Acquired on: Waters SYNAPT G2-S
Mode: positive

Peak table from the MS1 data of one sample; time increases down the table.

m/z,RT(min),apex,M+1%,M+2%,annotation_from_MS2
382.1785,3.69,9.5e4,20,-,
338.1890,3.69,4.6e4,20,-,
420.1341,3.69,3.6e4,-,-,
588.1878,3.69,3.3e4,-,-,
130.0499,3.69,1.5e4,-,-,
185.0981,3.69,1.1e4,-,-,
317.0922,3.69,1.0e4,-,-,
180.0878,3.91,1.3e4,-,-,
250.0935,3.97,5.2e5,11,-,
136.0620,3.97,2.4e5,6,-,
242.0998,4.11,6.2e4,-,-,
220.1176,4.11,2.3e4,-,-,
202.1075,4.11,1.2e4,-,-,
550.1247,4.11,1.1e4,-,-,
264.0813,4.11,8.4e3,-,-,
404.1601,4.17,3.4e5,17,6,
382.1783,4.17,1.9e5,18,-,
338.1888,4.17,9.0e4,18,-,
420.1338,4.17,4.3e4,21,-,
185.0981,4.17,1.9e4,-,-,
186.1055,4.17,1.6e4,-,-,
232.1539,4.17,1.6e4,14,-,
317.0922,4.17,1.4e4,-,-,
230.0956,4.17,8.6e3,-,-,
173.1284,4.26,2.3e4,-,-,
217.1045,4.26,1.2e4,-,-,
368.0933,4.32,4.2e4,-,-,
390.0750,4.32,2.2e4,-,-,
191.0483,4.32,1.1e4,-,-,
188.0706,4.40,1.0e6,10,-,
146.0602,4.40,5.8e5,8,-,C9H8NO+
144.0808,4.40,1.7e5,-,-,
118.0653,4.40,1.6e5,-,-,
170.0600,4.40,6.9e4,-,-,
786.1612,4.40,6.1e4,30,7,
227.0790,4.40,4.5e4,13,-,
808.1429,4.40,4.0e4,30,7,
143.0727,4.40,2.9e4,-,-,
159.0918,4.40,2.9e4,-,-,C10H11N2+
207.1126,4.40,2.1e4,-,-,
